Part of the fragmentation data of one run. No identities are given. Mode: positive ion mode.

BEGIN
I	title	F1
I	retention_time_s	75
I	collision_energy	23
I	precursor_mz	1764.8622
1. 199.0353,87
2. 217.8846,83
3. 237.5505,97
4. 275.6682,79
5. 279.7140,100
6. 606.4896,96
7. 614.5375,96
8. 1434.9656,96
9. 1497.2590,93
END

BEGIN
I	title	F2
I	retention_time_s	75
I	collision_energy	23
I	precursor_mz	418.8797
1. 88.9784,91
2. 89.0520,100
3. 90.1014,84
4. 207.0103,87
5. 248.9800,90
6. 336.2984,99
END

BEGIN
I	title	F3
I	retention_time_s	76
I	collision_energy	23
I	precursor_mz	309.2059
1. 90.9766,92
2. 143.9863,84
3. 151.0819,70
4. 162.9551,82
5. 225.0053,75
6. 309.2064,100
END

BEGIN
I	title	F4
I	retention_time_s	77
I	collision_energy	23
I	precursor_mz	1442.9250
1. 212.2525,87
2. 352.7564,100
3. 418.2957,87
4. 583.8936,90
5. 1122.0594,86
END

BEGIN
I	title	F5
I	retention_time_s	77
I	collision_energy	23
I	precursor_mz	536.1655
1. 82.0543,30
2. 149.0449,35
3. 179.9177,25
4. 269.2391,31
5. 281.0513,34
6. 299.0623,100
7. 415.0331,54
END

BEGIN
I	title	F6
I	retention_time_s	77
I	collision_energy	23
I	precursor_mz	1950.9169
1. 178.8914,57
2. 198.3039,58
3. 202.0891,100
4. 277.0660,57
5. 333.8912,74
6. 340.7070,65
7. 424.2301,67
8. 1370.5085,68
END

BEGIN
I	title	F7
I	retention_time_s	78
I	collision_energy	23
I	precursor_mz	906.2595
1. 96.0475,32
2. 164.1776,31
3. 202.0890,56
4. 222.9065,32
5. 355.0696,59
6. 370.9809,33
7. 418.3885,36
8. 429.0885,100
9. 433.1410,31
10. 484.7436,39
11. 662.3882,31
12. 674.0314,33
13. 895.2403,38
END

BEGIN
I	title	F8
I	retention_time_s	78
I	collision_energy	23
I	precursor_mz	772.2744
1. 90.7991,80
2. 91.5862,97
3. 91.6727,89
4. 91.7547,87
5. 140.2784,89
6. 203.7307,98
7. 216.7536,100
8. 508.6693,99
END

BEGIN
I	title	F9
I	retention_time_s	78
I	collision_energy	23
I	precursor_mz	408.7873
1. 55.9898,49
2. 67.0740,52
3. 318.7924,100
END

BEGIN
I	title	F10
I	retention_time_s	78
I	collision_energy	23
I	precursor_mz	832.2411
1. 93.9541,8
2. 145.9032,7
3. 221.0843,9
4. 226.9904,7
5. 239.0953,16
6. 254.2829,8
7. 281.0515,13
8. 299.0621,33
9. 332.1233,8
10. 352.6705,8
11. 355.0699,100
12. 359.0284,11
13. 375.9638,8
14. 415.0392,9
15. 429.0891,12
16. 442.2816,8
17. 503.1049,9
18. 555.4665,9
19. 577.1295,9
20. 670.1746,8
21. 683.8803,8
22. 736.7516,8
END

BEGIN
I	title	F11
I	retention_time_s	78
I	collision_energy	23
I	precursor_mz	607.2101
1. 127.0900,83
2. 226.1300,82
3. 318.1844,85
4. 350.0626,85
5. 470.9172,100
END

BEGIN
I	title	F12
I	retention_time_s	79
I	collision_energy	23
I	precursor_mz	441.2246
1. 56.0858,4
2. 92.9201,4
3. 109.1202,5
4. 441.2245,100
END

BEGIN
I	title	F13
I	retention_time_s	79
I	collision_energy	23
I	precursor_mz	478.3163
1. 54.3776,90
2. 61.8557,80
3. 63.5572,86
4. 64.4719,99
5. 66.8931,79
6. 73.4173,88
7. 86.3764,89
8. 100.3521,100
9. 114.3341,94
10. 189.9821,89
11. 246.5647,100
END

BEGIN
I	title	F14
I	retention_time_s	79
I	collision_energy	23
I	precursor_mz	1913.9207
1. 203.0707,75
2. 293.2809,65
3. 315.0963,75
4. 385.4435,73
5. 401.3401,74
6. 622.6909,87
7. 946.2468,100
8. 1109.7416,80
9. 1361.8402,86
10. 1710.4800,84
11. 1769.4840,70
END

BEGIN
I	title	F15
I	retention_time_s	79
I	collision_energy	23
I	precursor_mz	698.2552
1. 193.7940,46
2. 195.8031,47
3. 226.0731,44
4. 239.0951,100
5. 295.1033,81
6. 338.3784,50
7. 510.7456,59
END

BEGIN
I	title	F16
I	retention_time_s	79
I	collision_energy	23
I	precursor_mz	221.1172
1. 49.9054,5
2. 90.9766,29
3. 181.8404,5
4. 189.0220,5
5. 201.0706,5
6. 206.1950,5
7. 221.1172,100
END

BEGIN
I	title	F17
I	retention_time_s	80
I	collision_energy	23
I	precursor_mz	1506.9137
1. 167.8721,50
2. 202.0657,100
3. 230.0882,61
4. 242.9564,49
END

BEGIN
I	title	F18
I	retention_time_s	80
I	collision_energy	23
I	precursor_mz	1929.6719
1. 187.2880,74
2. 203.4138,74
3. 256.5539,76
4. 267.9667,71
5. 277.8227,78
6. 309.5607,79
7. 359.8321,69
8. 387.5890,72
9. 674.9177,74
10. 720.7023,73
11. 1301.3276,76
12. 1368.5303,77
13. 1588.9469,79
14. 1832.8862,100
15. 1865.7220,84
END

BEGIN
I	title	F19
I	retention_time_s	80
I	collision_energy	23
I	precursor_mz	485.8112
1. 60.0627,45
2. 99.8915,45
3. 202.0656,100
4. 331.2638,57
5. 383.0194,48
END

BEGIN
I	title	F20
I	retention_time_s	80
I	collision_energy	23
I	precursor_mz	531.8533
1. 78.0261,59
2. 82.0284,46
3. 119.1065,53
4. 202.0657,100
5. 224.1508,48
END

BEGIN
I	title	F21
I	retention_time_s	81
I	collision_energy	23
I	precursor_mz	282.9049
1. 76.9073,89
2. 87.8814,100
3. 117.1036,99
4. 175.8629,91
5. 246.1650,93
END

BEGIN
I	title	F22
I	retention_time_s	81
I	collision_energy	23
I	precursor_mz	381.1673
1. 99.0205,7
2. 103.0460,7
3. 148.0934,7
4. 338.2762,8
5. 381.1676,100
END

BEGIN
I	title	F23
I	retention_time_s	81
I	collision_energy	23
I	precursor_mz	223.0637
1. 53.9961,10
2. 148.0394,10
3. 223.0638,100
END

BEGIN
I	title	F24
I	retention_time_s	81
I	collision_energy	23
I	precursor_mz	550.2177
1. 66.9043,73
2. 77.9212,92
3. 398.8599,100
4. 537.9852,83
END

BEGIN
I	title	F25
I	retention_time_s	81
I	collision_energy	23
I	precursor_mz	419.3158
1. 155.9945,63
2. 159.9799,58
3. 202.0656,100
4. 324.8441,58
END

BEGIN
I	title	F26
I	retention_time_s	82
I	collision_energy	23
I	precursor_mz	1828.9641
1. 152.1861,71
2. 236.5152,91
3. 561.7012,79
4. 612.7938,94
5. 692.1435,83
6. 700.4113,100
7. 1010.4796,88
END

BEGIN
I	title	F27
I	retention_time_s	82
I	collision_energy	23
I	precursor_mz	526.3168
1. 85.1045,100
2. 104.1850,85
3. 114.5118,91
4. 146.6497,90
5. 197.5152,96
6. 204.3782,89
7. 256.6434,93
8. 415.7227,95
END

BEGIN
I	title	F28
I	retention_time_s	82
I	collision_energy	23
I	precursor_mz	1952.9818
1. 312.0380,83
2. 339.5147,100
3. 790.3947,89
4. 1153.5103,91
5. 1646.9873,92
6. 1734.2324,95
END

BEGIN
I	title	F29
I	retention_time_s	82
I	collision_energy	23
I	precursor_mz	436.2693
1. 50.7666,98
2. 58.2159,91
3. 60.3395,99
4. 64.4039,86
5. 65.7092,96
6. 72.2652,91
7. 97.5400,86
8. 110.8828,85
9. 128.4879,92
10. 195.3662,94
11. 215.4679,100
12. 309.1479,95
END

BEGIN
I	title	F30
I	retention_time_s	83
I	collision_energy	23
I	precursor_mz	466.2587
1. 87.9812,98
2. 97.8875,77
3. 111.8830,78
4. 174.0773,86
5. 326.7140,100
6. 393.8384,79
END

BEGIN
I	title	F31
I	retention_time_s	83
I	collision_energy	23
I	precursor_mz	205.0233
1. 88.9782,14
2. 103.0766,10
3. 202.0891,20
4. 205.0233,100
END

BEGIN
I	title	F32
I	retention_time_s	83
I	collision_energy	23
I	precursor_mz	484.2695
1. 112.9655,28
2. 161.1484,28
3. 369.2971,26
4. 445.3312,28
5. 484.2747,100
END

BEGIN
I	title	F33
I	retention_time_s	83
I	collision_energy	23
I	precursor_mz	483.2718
1. 62.0877,11
2. 63.9888,13
3. 64.9774,13
4. 144.0889,11
5. 165.8318,14
6. 302.2244,12
7. 480.8579,13
8. 483.2704,100
END

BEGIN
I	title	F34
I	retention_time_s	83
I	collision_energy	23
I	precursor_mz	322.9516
1. 138.1452,56
2. 154.2013,56
3. 173.1817,57
4. 202.0892,100
END

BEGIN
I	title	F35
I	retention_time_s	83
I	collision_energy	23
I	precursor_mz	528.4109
1. 57.0626,100
2. 67.7058,83
3. 68.5467,91
4. 76.8353,80
5. 177.3508,93
6. 209.5803,83
END

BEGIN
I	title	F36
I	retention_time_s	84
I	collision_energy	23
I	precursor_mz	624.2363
1. 69.0828,73
2. 89.0718,88
3. 120.9984,89
4. 160.1693,78
5. 168.0276,100
6. 225.0437,75
7. 294.2368,77
8. 295.1038,76
END

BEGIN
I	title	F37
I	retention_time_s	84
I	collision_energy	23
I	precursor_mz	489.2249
1. 68.0839,6
2. 124.1386,5
3. 203.9687,6
4. 355.8419,6
5. 400.9856,7
6. 489.2250,100
END

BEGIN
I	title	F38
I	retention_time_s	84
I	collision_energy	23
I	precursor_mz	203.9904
1. 84.9043,26
2. 87.0292,30
3. 106.9570,27
4. 113.0220,26
5. 176.8948,23
6. 203.9908,100
END

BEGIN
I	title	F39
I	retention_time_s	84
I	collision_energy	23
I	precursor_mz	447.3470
1. 67.0655,85
2. 93.1034,94
3. 98.0929,100
4. 179.8246,84
5. 208.2315,91
6. 267.9852,86
7. 330.7478,81
8. 361.9563,89
END

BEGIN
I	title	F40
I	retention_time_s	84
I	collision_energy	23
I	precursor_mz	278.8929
1. 80.9479,100
2. 86.0294,20
3. 178.0298,23
END

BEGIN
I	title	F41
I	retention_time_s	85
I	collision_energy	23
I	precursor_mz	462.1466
1. 51.4219,99
2. 62.8020,94
3. 68.3411,100
4. 69.1283,91
5. 91.5433,95
6. 107.3206,91
7. 150.0149,89
8. 169.9196,97
9. 199.9743,93
10. 217.3411,99
END

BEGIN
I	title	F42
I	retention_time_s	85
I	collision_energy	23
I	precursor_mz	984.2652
1. 110.0311,73
2. 110.8990,70
3. 218.8687,89
4. 386.3798,100
5. 446.3097,95
6. 502.5663,82
7. 505.4666,82
8. 540.4037,89
9. 873.6451,98
END

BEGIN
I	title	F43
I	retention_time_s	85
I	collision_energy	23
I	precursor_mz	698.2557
1. 86.0874,96
2. 88.0459,93
3. 111.9449,97
4. 138.8391,96
5. 240.9256,94
6. 299.1420,99
7. 314.7321,100
8. 372.9745,89
END

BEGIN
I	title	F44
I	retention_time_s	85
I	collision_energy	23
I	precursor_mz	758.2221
1. 149.0452,6
2. 167.0556,7
3. 221.0852,11
4. 225.0433,14
5. 239.0952,19
6. 281.0505,22
7. 295.1041,6
8. 299.0618,100
9. 341.0198,7
10. 355.0698,49
11. 359.0285,29
12. 415.0368,34
13. 429.0889,63
14. 442.0199,4
15. 475.0003,5
16. 503.1077,56
17. 756.0269,6
END

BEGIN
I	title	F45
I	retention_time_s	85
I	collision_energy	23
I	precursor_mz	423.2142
1. 58.9548,8
2. 66.9882,8
3. 67.9246,10
4. 70.0971,9
5. 79.8827,9
6. 80.9478,10
7. 88.0159,10
8. 143.8120,9
9. 144.8353,10
10. 189.2204,10
11. 203.0850,43
12. 306.7656,13
13. 423.2141,100
END

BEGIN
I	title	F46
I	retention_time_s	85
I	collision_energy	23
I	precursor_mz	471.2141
1. 79.9840,32
2. 152.9352,32
3. 190.1329,33
4. 414.1079,30
5. 471.2137,100
END

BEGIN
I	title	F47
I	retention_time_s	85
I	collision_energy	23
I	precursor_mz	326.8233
1. 59.6029,89
2. 72.6242,95
3. 75.6934,86
4. 92.0364,100
5. 93.1841,87
6. 100.3602,83
7. 115.6619,89
8. 138.2035,86
9. 139.0622,97
END

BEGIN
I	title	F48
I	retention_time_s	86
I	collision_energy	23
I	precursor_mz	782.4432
1. 82.9451,7
2. 198.8624,7
3. 254.8244,14
4. 256.8210,28
5. 258.8188,7
6. 312.7822,8
7. 314.7789,21
8. 316.7769,11
9. 372.7385,34
10. 374.7350,24
11. 428.7001,20
12. 430.6966,84
13. 432.6936,100
14. 434.6901,33
15. 488.6568,47
16. 490.6522,82
17. 546.6142,35
18. 548.6108,82
19. 550.6079,45
20. 606.5671,35
21. 608.5670,31
22. 666.5275,10
END

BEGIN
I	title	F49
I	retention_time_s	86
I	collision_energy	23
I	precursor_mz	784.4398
1. 82.9450,9
2. 254.8244,10
3. 256.8207,25
4. 258.8174,17
5. 314.7792,13
6. 316.7759,15
7. 372.7383,18
8. 374.7354,29
9. 376.7319,14
10. 430.6967,40
11. 432.6937,100
12. 434.6903,62
13. 436.6873,12
14. 488.6560,14
15. 490.6524,50
16. 548.6099,43
17. 550.6078,61
18. 552.6045,23
19. 606.5688,11
20. 608.5664,30
21. 610.5625,17
22. 668.5228,8
END

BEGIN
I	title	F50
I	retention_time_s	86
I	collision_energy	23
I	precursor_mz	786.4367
1. 202.0889,10
2. 254.8230,12
3. 256.8207,24
4. 258.8186,21
5. 316.7767,24
6. 372.7388,13
7. 374.7343,34
8. 376.7320,25
9. 430.6969,20
10. 432.6930,78
11. 434.6905,100
12. 436.6882,35
13. 488.6569,7
14. 490.6521,44
15. 548.6107,14
16. 550.6077,63
17. 552.6044,62
18. 554.6031,17
19. 608.5670,18
20. 610.5664,29
21. 612.5611,17
22. 668.5227,12
END

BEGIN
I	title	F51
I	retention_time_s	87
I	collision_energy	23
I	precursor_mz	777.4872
1. 237.8219,20
2. 254.8241,38
3. 354.7002,22
4. 370.7412,31
5. 428.7006,100
6. 430.6963,90
7. 486.6572,53
8. 488.6556,72
9. 544.6187,25
10. 546.6127,64
11. 604.5724,59
12. 723.8467,22
END

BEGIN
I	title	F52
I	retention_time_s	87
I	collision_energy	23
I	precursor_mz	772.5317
1. 163.1457,80
2. 166.2156,85
3. 185.9574,94
4. 261.1366,100
5. 399.0411,76
6. 728.4788,89
END

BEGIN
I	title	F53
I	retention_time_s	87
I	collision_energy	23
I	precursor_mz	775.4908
1. 213.9671,60
2. 254.8237,56
3. 352.7050,65
4. 544.6163,100
5. 602.5769,58
END

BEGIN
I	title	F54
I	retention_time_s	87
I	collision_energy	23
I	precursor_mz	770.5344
1. 80.9478,86
2. 133.0322,97
3. 134.9465,88
4. 154.9703,81
5. 254.2171,100
6. 373.8451,87
END

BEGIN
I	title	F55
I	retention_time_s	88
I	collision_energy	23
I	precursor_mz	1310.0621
1. 664.5294,5
2. 666.5291,4
3. 668.5214,4
4. 778.4500,5
5. 780.4456,38
6. 780.5318,3
7. 782.4418,92
8. 784.4390,100
9. 786.4355,49
10. 788.4358,8
11. 956.3204,3
12. 958.3138,13
13. 960.3105,15
14. 962.3093,4
15. 1016.2792,4
16. 1018.2706,4
17. 1079.6566,2
END

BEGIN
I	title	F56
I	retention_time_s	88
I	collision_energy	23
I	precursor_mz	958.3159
1. 256.8214,19
2. 372.7389,13
3. 430.6968,33
4. 432.6939,41
5. 488.6547,16
6. 490.6516,46
7. 546.6141,56
8. 548.6103,98
9. 550.6080,85
10. 552.6032,19
11. 606.5692,46
12. 608.5667,51
13. 610.5656,19
14. 662.5302,16
15. 664.5260,63
16. 666.5256,100
17. 668.5230,33
18. 724.4833,31
19. 726.4819,26
20. 780.4464,14
21. 782.4403,28
22. 784.4358,36
END

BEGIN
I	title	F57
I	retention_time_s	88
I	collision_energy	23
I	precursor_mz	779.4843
1. 128.9341,15
2. 254.8243,34
3. 256.8219,36
4. 314.7804,20
5. 370.7404,16
6. 372.7379,29
7. 374.7338,21
8. 428.6998,56
9. 430.6959,100
10. 432.6938,43
11. 486.6601,20
12. 488.6557,88
13. 490.6519,53
14. 546.6138,87
15. 548.6103,50
16. 604.5715,36
17. 606.5687,33
18. 664.5266,22
END

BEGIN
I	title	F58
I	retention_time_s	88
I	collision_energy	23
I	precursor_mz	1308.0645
1. 202.0889,2
2. 664.5289,3
3. 666.5248,4
4. 778.4490,15
5. 780.4451,67
6. 782.4420,100
7. 784.4393,65
8. 786.4365,13
9. 954.3203,3
10. 956.3207,11
11. 958.3171,15
12. 960.3138,6
13. 1014.2783,3
14. 1016.2744,2
15. 1018.2707,3
END

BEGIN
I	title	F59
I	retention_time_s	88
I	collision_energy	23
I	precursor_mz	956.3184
1. 254.8238,15
2. 256.8218,21
3. 372.7383,15
4. 374.7363,12
5. 428.6997,17
6. 430.6963,39
7. 432.6933,18
8. 488.6556,39
9. 490.6526,26
10. 546.6140,66
11. 548.6110,70
12. 550.6072,34
13. 604.5724,36
14. 606.5681,56
15. 608.5667,23
16. 662.5301,48
17. 664.5281,100
18. 666.5231,59
19. 722.4888,22
20. 724.4849,22
21. 780.4478,29
22. 782.4436,28
END

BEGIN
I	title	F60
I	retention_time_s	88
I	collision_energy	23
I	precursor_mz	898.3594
1. 110.8450,14
2. 201.7715,19
3. 256.8211,36
4. 424.6628,16
5. 428.7014,25
6. 430.6984,52
7. 432.6935,47
8. 488.6558,37
9. 490.6532,19
10. 546.6143,69
11. 548.6119,100
12. 550.6084,47
13. 568.6636,17
14. 606.5688,54
15. 651.7481,17
16. 664.5267,41
17. 666.5261,27
18. 693.9429,17
19. 780.4429,44
20. 782.4437,38
21. 895.0804,17
END

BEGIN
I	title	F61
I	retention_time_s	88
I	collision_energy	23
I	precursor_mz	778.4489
1. 196.8659,14
2. 254.8232,31
3. 256.8203,17
4. 312.7830,14
5. 314.7799,11
6. 370.7404,31
7. 372.7379,30
8. 392.4712,3
9. 428.6999,80
10. 428.7354,5
11. 430.6962,100
12. 434.9630,4
13. 460.1512,3
14. 486.6588,52
15. 488.6550,77
16. 544.6170,36
17. 546.6132,89
18. 557.5803,4
19. 602.5765,15
20. 604.5728,48
21. 662.5327,11
22. 778.4494,6
END

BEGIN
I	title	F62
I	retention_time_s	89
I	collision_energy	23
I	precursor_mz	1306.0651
1. 664.5254,4
2. 666.5245,3
3. 776.4500,6
4. 778.4476,39
5. 780.4442,97
6. 782.4415,100
7. 784.4385,32
8. 786.4357,5
9. 788.4363,3
10. 954.3196,10
11. 956.3169,19
12. 958.3153,11
13. 1014.2794,5
14. 1016.2738,4
END

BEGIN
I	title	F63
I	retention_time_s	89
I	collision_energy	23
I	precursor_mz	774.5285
1. 114.0888,85
2. 165.0807,79
3. 186.1938,81
4. 209.9666,83
5. 216.8861,78
6. 265.1112,79
7. 299.9235,80
8. 318.8755,100
9. 381.3232,86
10. 403.8749,80
11. 426.9109,91
12. 610.1249,83
13. 623.8474,91
END

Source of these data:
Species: Homo sapiens
Mass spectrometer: Thermo Orbitrap Exploris 240
Time: 48 hours post infection
Treatment: mock infection
Strain: HFF-hTERT fibroblasts
Material: cultured fibroblast cells
This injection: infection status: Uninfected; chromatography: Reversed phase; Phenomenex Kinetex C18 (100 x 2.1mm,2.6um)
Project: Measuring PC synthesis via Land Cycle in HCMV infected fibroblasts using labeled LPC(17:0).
